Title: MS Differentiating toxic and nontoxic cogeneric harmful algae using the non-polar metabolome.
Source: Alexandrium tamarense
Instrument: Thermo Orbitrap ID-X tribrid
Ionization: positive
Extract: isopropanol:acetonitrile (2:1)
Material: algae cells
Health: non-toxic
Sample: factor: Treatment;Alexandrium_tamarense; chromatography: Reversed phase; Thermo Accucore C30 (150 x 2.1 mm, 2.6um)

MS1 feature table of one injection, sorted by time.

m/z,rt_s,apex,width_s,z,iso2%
714.603,273,3.0e5,6,-,-
919.608,273,2.9e5,3,-,-
918.604,273,2.9e5,5,-,-
750.586,273,8.6e5,5,1,-
848.588,273,6.7e5,4,1,-
703.452,273,4.7e5,7,1,-
1242.985,274,4.6e5,5,1,-
790.559,274,4.0e5,4,1,-
1072.307,274,3.4e5,3,1,77
921.574,274,8.2e5,4,1,-
660.577,274,5.6e5,3,1,-
674.516,274,5.3e5,4,1,-
700.588,274,3.7e5,6,-,-
430.380,274,2.9e5,5,-,-
756.598,275,5.9e5,4,1,-
1364.008,276,3.0e5,3,1,-
610.184,276,7.9e5,4,1,37
431.384,276,4.2e5,12,-,-
511.556,276,3.5e5,5,1,-
774.609,277,8.2e5,4,1,15
717.651,277,3.8e5,4,1,15
1273.955,277,2.9e5,4,1,45
1129.685,278,2.0e6,6,1,30
661.480,278,1.9e6,5,1,10
754.619,278,1.5e6,4,1,12
436.342,278,1.2e6,14,-,-
780.635,278,1.2e6,6,1,15
644.525,278,4.5e5,4,1,-
684.556,278,8.7e5,5,1,7
756.556,279,2.6e6,5,1,15
784.588,279,9.1e5,4,1,12
761.512,279,8.3e5,4,1,17
797.589,279,5.4e5,4,1,16
416.373,279,5.0e5,15,-,-
806.614,279,2.9e5,4,1,-
632.525,280,1.5e6,5,1,10
637.480,280,4.9e5,6,1,-
737.512,281,2.8e6,4,1,13
760.588,281,2.6e6,4,1,16
759.567,281,4.6e5,4,1,-
753.486,281,3.1e5,4,1,-
478.389,281,1.5e6,40,-,-
450.467,281,1.1e6,4,1,6
492.405,281,7.5e5,14,-,-
537.572,281,3.4e5,4,1,-
1341.034,282,3.1e5,3,1,52
704.523,282,2.9e5,4,1,-
550.629,282,2.3e6,4,1,8
413.266,282,6.0e5,13,1,-
1230.034,282,5.3e5,3,1,39
649.588,283,2.2e6,4,1,11
691.635,283,1.5e6,4,1,11
1138.956,283,1.4e6,4,1,40
705.650,283,9.3e5,4,1,-
1076.635,283,7.6e5,7,1,25
691.598,283,6.5e5,4,1,7
1208.052,283,4.6e5,3,1,40
568.509,283,3.4e5,4,1,-
1047.877,283,2.4e6,4,1,27
530.478,283,7.5e5,4,1,-
949.605,283,5.4e5,3,1,22
495.441,283,3.6e5,4,1,-
907.522,283,3.4e5,5,1,23
694.499,283,3.1e5,5,1,-
958.677,283,2.8e5,4,1,-
1057.000,284,3.2e5,4,1,29
1027.654,284,4.9e5,5,1,-
556.605,284,4.0e5,2,-,-
1098.617,284,2.8e5,9,1,-
987.904,285,8.8e5,3,1,17
780.575,285,6.4e5,5,1,9
475.460,286,2.0e6,5,1,6
1123.909,286,4.5e5,3,1,40
949.569,286,4.1e5,8,1,24
775.692,286,3.2e5,6,1,-
927.931,286,3.2e5,4,1,-
880.666,287,2.8e6,4,1,18
497.515,287,1.5e6,4,1,7
993.053,287,1.3e6,3,1,25
843.755,287,1.2e6,4,1,22
511.531,287,7.6e5,4,1,-
1007.069,287,4.9e5,3,1,27
568.614,287,3.9e5,4,1,-
617.550,287,3.8e5,4,-,-
526.567,287,1.3e6,4,1,-
777.549,287,1.2e6,4,1,17
1117.985,287,8.4e5,3,1,35
1063.935,287,8.1e5,4,1,26
1275.972,287,6.6e5,3,1,34
1041.954,287,5.0e5,3,1,34
703.470,287,4.7e5,4,1,-
830.651,287,4.2e5,4,1,-
665.514,287,4.0e5,4,1,-
789.565,287,3.7e5,4,1,-
811.546,287,3.7e5,5,1,-
709.552,287,3.6e5,4,1,-
627.439,287,3.1e5,4,-,-
1199.940,288,7.9e5,3,1,43
837.553,288,7.5e5,4,1,19
634.541,288,7.4e5,4,1,13
589.483,288,5.8e5,3,1,-
571.472,288,3.3e5,4,1,-
688.551,288,3.2e5,4,1,-
337.274,288,2.9e5,4,-,-
786.601,288,1.6e6,5,1,14
618.509,288,3.7e5,6,-,-
566.598,289,1.1e6,3,1,-
1203.029,289,8.7e5,3,1,36
580.614,289,8.3e5,3,1,-
1584.148,289,4.1e5,2,-,-
1344.987,289,9.0e5,3,1,50
1268.956,289,7.6e5,4,1,59
616.551,289,6.4e5,3,-,-
1137.906,289,3.3e5,4,1,-
781.600,289,3.1e5,6,-,-
1273.911,290,1.2e6,4,1,57
721.507,290,9.6e5,7,1,24
1349.943,290,8.0e5,4,1,54
637.480,290,5.5e5,7,1,-
173.448,290,4.4e5,9,-,-
1141.940,290,2.1e6,4,1,37
792.606,290,9.2e5,6,1,-
1327.907,290,3.5e5,4,-,-
747.662,291,2.0e6,6,1,12
1398.989,291,1.7e6,4,1,60
1369.938,291,1.3e6,4,-,-
1299.927,291,7.7e5,4,1,43
694.496,291,5.6e5,6,1,-
1294.972,291,5.2e5,4,1,43
1383.953,291,3.3e5,5,-,-
706.496,292,7.7e5,4,-,-
173.449,292,6.0e5,3,-,-
1325.900,292,3.4e5,4,-,-
722.527,292,1.1e6,7,1,-
607.391,292,5.3e5,4,-,-
1326.904,292,4.7e5,4,-,-
1356.942,292,3.7e5,3,-,-
753.423,292,2.9e5,4,-,-
1384.974,293,4.9e5,5,1,-
906.682,293,5.8e5,4,1,-
1071.761,293,3.1e5,6,-,-
808.630,294,4.6e5,4,1,-
701.410,294,3.4e5,7,-,-
1075.713,294,3.0e5,7,1,-
758.572,294,2.5e6,4,1,13
763.528,295,6.5e5,3,-,-
732.556,295,5.9e5,6,1,-
791.549,295,3.6e5,9,-,-
560.467,296,6.1e5,5,1,-
287.201,296,4.2e5,5,1,-
778.559,297,5.3e5,5,1,-
565.423,297,4.5e5,4,-,-
870.682,298,1.8e6,4,1,17
479.392,298,5.2e5,21,-,-
582.509,299,2.0e6,5,1,7
587.465,299,1.7e6,4,1,7
492.405,299,7.6e5,21,-,-
1151.940,299,3.2e5,3,1,33
416.373,299,4.8e5,21,1,-
580.614,300,1.1e6,6,1,10
826.557,300,7.6e5,5,1,13
848.539,300,3.7e5,6,1,13
479.493,300,1.9e6,5,1,6
566.598,300,1.8e6,5,1,7
436.342,300,1.4e6,21,1,-
684.556,300,3.6e5,9,1,13
656.525,301,2.0e6,6,1,10
687.496,301,1.7e6,4,1,12
661.480,301,1.3e6,5,1,10
770.651,301,5.7e5,5,1,17
710.572,301,5.2e5,6,1,15
735.727,303,6.6e5,4,1,11
478.389,304,1.6e6,21,-,-
637.480,305,1.7e6,5,1,9
588.499,305,1.0e6,8,1,9
565.423,305,4.7e5,7,1,10
706.635,305,3.0e5,5,1,-
632.525,305,2.8e6,6,1,9
630.546,305,5.8e5,7,1,11
679.598,305,4.5e5,5,1,-
692.619,305,4.2e5,4,1,15
660.556,305,3.5e5,6,1,16
696.650,307,3.8e5,4,1,12
705.614,308,8.1e5,5,1,9
393.298,308,3.6e5,21,1,-
413.266,308,9.3e5,21,1,4
800.617,309,4.5e5,6,1,-
620.682,309,7.6e5,6,1,11
572.525,310,3.4e5,5,1,-
708.512,311,5.7e5,6,1,-
663.454,312,5.3e5,6,1,-
658.541,312,4.3e5,8,1,-
761.677,312,9.1e5,6,1,15
784.588,312,4.6e5,6,1,17
1263.737,312,4.5e5,6,1,27
625.643,313,4.2e5,2,1,-
763.557,313,3.1e5,4,1,-
741.575,313,1.2e6,4,1,13
1056.786,314,4.7e5,4,1,35
1070.802,314,3.9e5,4,1,32
1014.739,314,3.9e5,4,1,21
764.651,314,2.9e5,5,1,14
582.593,314,9.7e5,3,1,-
537.535,315,2.6e6,4,1,5
624.640,315,2.1e6,4,1,11
638.656,315,1.9e6,4,1,14
1068.669,315,1.2e6,4,1,26
794.591,315,6.4e5,3,-,-
566.514,315,5.6e5,3,1,-
986.708,315,5.5e5,5,1,24
632.561,315,4.5e5,3,1,40
633.557,315,4.2e5,4,1,-
567.438,315,3.0e5,5,1,-
636.556,315,2.0e6,4,1,10
928.664,315,8.7e5,4,1,26
562.483,315,8.5e5,4,1,8
590.514,315,8.2e5,5,1,10
629.454,315,6.6e5,4,1,-
681.468,315,5.1e5,3,1,-
538.483,315,4.7e5,4,1,-
521.456,315,3.8e5,4,1,-
591.498,316,2.6e6,4,1,6
573.488,316,1.8e6,4,1,8
522.597,316,6.5e5,5,1,-
335.258,316,4.8e5,4,1,-
795.594,316,3.7e5,5,-,-
799.605,316,2.9e5,6,-,-
1545.087,317,8.6e5,3,1,51
1815.212,317,7.3e5,4,1,97
999.643,317,6.9e5,8,-,-
1587.134,317,4.1e5,4,1,60
1199.016,317,3.8e5,3,-,-
652.532,317,3.1e5,4,-,-
1500.029,318,1.5e6,3,1,74
792.575,318,1.2e6,5,1,-
1482.019,318,6.9e5,4,1,67
894.529,319,1.6e6,5,1,13
1905.173,319,7.0e5,6,1,-
982.627,319,6.8e5,8,1,-
1142.823,319,6.8e5,3,1,33
1088.834,319,6.7e5,4,1,41
1865.130,319,4.6e5,5,1,-
1863.126,319,3.6e5,4,-,-
953.575,319,3.6e5,6,-,-
1055.656,319,3.1e5,6,1,-
1840.050,319,1.8e6,4,1,99
634.541,319,1.5e6,5,1,13
954.595,319,1.3e6,7,1,23
532.439,319,9.0e5,4,1,-
659.572,319,6.3e5,6,1,-
887.569,319,5.9e5,7,1,20
1013.659,319,4.8e5,7,1,-
1817.059,319,4.2e5,4,-,-
1800.060,319,3.2e5,3,1,65
1727.121,320,1.6e6,4,1,86
999.507,320,4.5e5,6,-,-
173.449,320,3.6e5,6,-,-
1864.129,320,5.0e5,5,-,-
882.546,320,3.6e5,3,-,-
1549.030,320,3.3e5,3,-,-
840.573,321,4.4e5,6,1,-
934.520,321,5.8e5,6,-,-
1572.027,322,2.2e6,3,1,72
1012.664,322,1.2e6,4,-,-
760.588,323,2.5e6,5,1,17
564.535,323,1.1e6,5,1,10
289.216,323,8.5e5,6,1,-
590.514,323,7.2e5,5,-,-
970.567,323,7.2e5,4,1,-
1595.102,323,6.8e5,3,1,77
1550.043,323,5.3e5,4,1,76
632.561,323,4.8e5,4,1,-
546.524,323,4.0e5,4,1,-
1376.882,323,3.7e5,4,1,-
1532.034,323,3.3e5,3,1,101
800.617,323,3.0e5,6,1,-
1837.069,323,3.0e5,5,-,-
526.519,323,1.8e6,4,1,6
714.521,323,9.6e5,4,1,-
1637.149,323,2.9e5,3,1,80
1299.047,324,8.3e5,4,1,37
1834.060,324,4.2e5,4,1,102
1028.655,324,4.1e5,2,-,-
938.540,324,3.0e5,6,-,-
908.740,324,3.0e5,4,1,-
685.551,324,4.9e5,3,-,-
313.274,325,2.9e6,6,1,-
623.503,325,2.2e6,4,1,-
756.635,325,2.1e6,5,1,11
921.538,325,9.3e5,6,1,19
679.470,325,8.9e5,7,1,14
702.548,325,6.4e5,6,1,-
881.543,325,6.0e5,9,1,28
173.448,325,5.2e5,6,-,-
311.237,325,3.7e5,6,1,-
1566.039,325,1.9e6,4,1,68
1850.057,325,1.6e6,4,1,-
940.551,325,1.2e6,8,-,-
632.525,325,8.3e5,5,1,13
970.590,325,4.8e5,5,1,-
947.514,326,1.8e6,7,1,26
1588.021,326,1.1e6,4,1,71
385.274,326,5.4e5,7,1,-
1611.097,326,5.0e5,5,1,60
1653.143,326,4.2e5,4,1,89
731.484,326,3.9e5,7,1,-
1938.164,326,2.9e5,3,-,-
173.449,326,4.6e5,3,-,-
909.525,327,4.7e5,4,1,-
1040.668,327,4.2e5,6,1,-
728.619,327,3.1e5,6,-,-
939.548,328,2.0e6,7,-,-
904.631,328,1.0e6,5,1,16
693.614,328,9.3e5,4,1,-
1024.674,328,5.4e5,4,1,-
941.554,328,5.3e5,6,1,-
1592.055,328,3.1e5,3,1,82
1012.664,328,3.0e5,4,-,-
923.553,328,2.0e6,4,1,-
1330.018,328,1.4e6,4,1,49
779.565,328,1.2e6,5,1,11
667.530,328,7.6e5,4,1,-
991.736,328,6.2e5,4,1,-
945.535,328,5.9e5,4,1,-
339.289,328,5.6e5,5,1,-
956.647,328,4.6e5,3,1,-
1054.776,328,3.3e5,5,1,-
649.519,328,3.1e5,4,-,-
1586.042,328,2.8e5,4,1,71
712.588,329,2.7e6,5,1,13
719.630,329,2.2e6,5,1,13
452.483,329,9.1e5,7,1,-
923.517,329,5.7e5,6,-,-
800.604,329,4.7e5,12,-,-
1005.751,329,3.5e5,6,1,-
705.486,329,3.3e5,5,1,-
886.677,329,3.5e5,4,1,-
1356.034,329,3.1e5,5,1,82
711.567,329,2.8e5,4,-,-
889.511,330,5.7e5,5,1,-
956.755,330,4.4e5,6,1,-
994.627,330,4.1e5,4,1,23
838.634,330,2.3e6,4,1,18
837.614,331,3.0e5,5,1,-
638.514,331,1.5e6,4,1,10
764.574,331,3.6e5,13,1,-
197.081,331,3.1e5,5,-,-
879.563,331,3.1e5,5,1,-
831.532,331,2.8e5,4,1,-
615.438,332,2.2e6,5,1,9
478.389,332,2.0e6,11,1,6
492.405,332,9.6e5,9,1,-
750.559,332,5.0e5,14,1,-
478.498,332,3.5e5,4,1,-
393.298,335,3.7e5,8,1,-
733.609,335,3.3e5,5,1,15
413.266,335,1.1e6,8,1,-
945.535,335,3.1e5,6,-,-
1010.658,335,2.9e5,6,-,-
416.373,336,4.6e5,11,-,-
563.465,337,2.4e6,4,1,7
1103.940,337,1.9e6,3,1,28
558.509,337,8.4e5,4,1,-
1129.955,339,9.3e5,5,1,29
1471.155,339,6.9e5,3,1,43
570.620,339,3.1e5,3,-,-
483.516,339,8.9e5,3,-,-
931.181,339,3.8e5,4,-,-
998.667,340,1.1e6,4,1,21
1497.170,340,9.3e5,3,1,46
1816.387,340,5.8e5,4,1,85
1094.729,340,4.2e5,4,1,-
892.535,340,3.9e5,7,1,-
916.536,340,2.9e5,5,-,-
800.604,340,2.3e6,2,1,-
872.604,340,5.6e5,2,1,-
173.449,340,4.9e5,5,-,-
772.572,340,4.4e5,4,1,-
1069.982,340,4.3e5,5,1,-
1326.866,341,3.8e5,4,1,-
1042.792,341,3.8e5,5,1,-
1155.971,341,1.7e6,4,1,26
549.488,341,6.4e5,6,1,-
926.572,341,5.6e5,4,-,-
925.568,341,3.3e5,6,-,-
657.468,341,2.8e5,5,-,-
589.480,342,2.8e6,5,1,7
832.606,342,8.4e5,4,1,23
962.011,342,5.9e5,5,1,38
871.787,342,5.8e5,3,1,15
554.598,342,3.6e5,6,-,-
718.646,342,3.3e5,4,1,-
507.525,342,2.3e6,4,1,6
715.527,342,1.6e6,3,1,-
921.537,342,1.2e6,3,1,-
594.630,342,1.0e6,3,1,-
526.567,342,9.7e5,7,1,-
503.491,342,7.9e5,7,-,-
608.645,342,7.3e5,3,1,-
673.588,342,7.2e5,4,1,-
